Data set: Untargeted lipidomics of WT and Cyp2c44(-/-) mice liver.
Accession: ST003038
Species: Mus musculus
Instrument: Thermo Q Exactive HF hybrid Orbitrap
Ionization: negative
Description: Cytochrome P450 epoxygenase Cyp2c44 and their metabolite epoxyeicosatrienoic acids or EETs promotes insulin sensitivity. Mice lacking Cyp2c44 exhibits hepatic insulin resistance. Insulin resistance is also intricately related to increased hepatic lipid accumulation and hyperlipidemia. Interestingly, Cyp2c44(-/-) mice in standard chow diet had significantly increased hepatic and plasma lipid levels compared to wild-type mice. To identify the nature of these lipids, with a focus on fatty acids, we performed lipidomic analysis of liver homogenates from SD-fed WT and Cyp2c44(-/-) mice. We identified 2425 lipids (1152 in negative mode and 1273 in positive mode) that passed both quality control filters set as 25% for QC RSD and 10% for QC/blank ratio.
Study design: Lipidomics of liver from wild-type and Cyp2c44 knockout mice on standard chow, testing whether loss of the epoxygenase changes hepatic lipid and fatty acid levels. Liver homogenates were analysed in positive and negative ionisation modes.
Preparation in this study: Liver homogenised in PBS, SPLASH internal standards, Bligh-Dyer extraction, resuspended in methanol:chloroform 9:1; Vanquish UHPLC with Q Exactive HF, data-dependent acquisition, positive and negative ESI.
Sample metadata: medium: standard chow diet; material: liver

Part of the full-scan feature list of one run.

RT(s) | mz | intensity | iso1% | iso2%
398 | 435.3124 | 4.3e5 | - | -
398 | 660.4252 | 4.1e5 | - | -
398 | 469.4272 | 1.8e5 | - | -
398 | 847.5198 | 1.7e5 | - | -
399 | 872.5319 | 7.1e5 | 53 | -
399 | 371.2817 | 6.3e5 | - | -
399 | 423.2529 | 4.2e5 | - | -
399 | 744.4477 | 3.5e5 | - | -
399 | 429.1761 | 2.9e5 | - | -
399 | 483.2965 | 2.4e5 | - | -
399 | 894.5024 | 1.7e5 | - | -
399 | 456.3058 | 1.7e5 | - | -
399 | 341.2709 | 1.6e5 | - | -
399 | 215.1292 | 1.3e5 | - | -
399 | 391.1634 | 1.1e5 | - | -
400 | 380.3179 | 1.1e6 | - | -
400 | 391.2421 | 7.9e5 | - | -
400 | 481.2998 | 7.7e5 | - | -
400 | 685.5227 | 4.1e5 | - | -
400 | 788.5091 | 1.2e5 | - | -
402 | 627.3519 | 6.2e5 | 38 | -
402 | 427.3073 | 3.9e5 | - | -
403 | 483.3336 | 1.2e6 | - | -
403 | 411.3129 | 9.9e5 | - | -
403 | 501.3081 | 7.4e5 | - | -
403 | 497.3132 | 3.1e5 | - | -
403 | 477.3954 | 2.0e5 | - | -
403 | 649.3953 | 2.0e5 | - | -
403 | 411.2771 | 1.7e5 | - | -
403 | 413.3296 | 1.1e5 | - | -
404 | 405.1752 | 1.3e6 | - | -
404 | 734.5043 | 1.2e6 | 48 | -
404 | 351.2551 | 1.0e6 | 19 | -
404 | 475.2836 | 7.0e5 | - | -
404 | 409.3696 | 6.7e5 | - | -
404 | 754.4678 | 4.8e5 | 50 | -
404 | 491.2788 | 4.6e5 | - | -
404 | 523.4731 | 4.4e5 | 33 | -
404 | 732.4471 | 3.8e5 | - | -
404 | 545.3992 | 3.5e5 | - | -
404 | 411.3856 | 2.6e5 | - | -
404 | 489.2989 | 2.4e5 | - | -
404 | 515.3879 | 2.3e5 | - | -
404 | 477.2814 | 2.1e5 | - | -
404 | 518.2980 | 1.9e5 | - | -
404 | 333.1206 | 1.9e5 | - | -
404 | 231.1242 | 1.7e5 | - | -
404 | 468.4146 | 1.5e5 | - | -
404 | 284.1955 | 1.4e5 | - | -
404 | 605.4795 | 1.4e5 | - | -
404 | 721.5268 | 1.4e5 | - | -
404 | 583.2939 | 1.3e5 | - | -
404 | 345.1201 | 1.3e5 | - | -
404 | 385.1517 | 1.3e5 | - | -
404 | 477.2356 | 1.3e5 | - | -
404 | 241.1450 | 1.3e5 | - | -
404 | 271.1919 | 1.2e5 | - | -
404 | 361.1882 | 1.2e5 | - | -
405 | 325.2758 | 8.4e5 | - | -
405 | 436.3206 | 5.8e5 | - | -
405 | 784.4787 | 3.8e5 | - | -
405 | 267.2334 | 2.9e5 | - | -
405 | 722.4629 | 2.6e5 | - | -
405 | 499.3641 | 2.0e5 | - | -
405 | 229.1449 | 1.5e5 | - | -
405 | 239.1293 | 1.1e5 | - | -
406 | 561.3581 | 1.1e6 | - | -
406 | 552.3328 | 5.5e5 | - | -
406 | 656.3952 | 2.8e5 | - | -
406 | 468.3782 | 1.7e5 | - | -
406 | 540.4727 | 1.5e5 | - | -
407 | 916.5595 | 2.1e5 | - | -
407 | 857.5400 | 1.3e5 | - | -
409 | 577.3456 | 1.2e6 | 47 | -
409 | 439.3802 | 1.0e6 | 34 | -
409 | 423.3128 | 3.9e5 | - | -
410 | 760.5206 | 8.2e5 | - | -
410 | 477.3054 | 7.5e5 | - | -
410 | 760.4786 | 6.8e5 | - | -
410 | 553.4849 | 4.9e5 | 34 | -
410 | 721.3606 | 3.6e5 | - | -
410 | 651.4084 | 2.9e5 | - | -
410 | 752.4532 | 1.5e5 | - | -
411 | 491.4115 | 8.4e5 | 34 | -
411 | 642.3790 | 2.1e5 | - | -
411 | 550.4571 | 1.5e5 | - | -
411 | 826.5266 | 1.2e5 | - | -
412 | 931.5208 | 1.0e6 | 48 | -
412 | 327.2551 | 6.0e5 | - | -
412 | 752.5122 | 3.5e5 | - | -
412 | 918.5746 | 2.7e5 | 54 | -
412 | 502.3032 | 2.5e5 | - | -
412 | 471.2578 | 1.7e5 | - | -
413 | 463.2904 | 9.1e5 | - | -
413 | 657.4189 | 1.3e5 | - | -
414 | 421.3698 | 4.6e5 | - | -
414 | 914.5422 | 4.2e5 | 46 | -
414 | 681.4241 | 2.0e5 | - | -
414 | 522.4615 | 1.4e5 | - | -
415 | 305.2496 | 1.3e6 | - | -
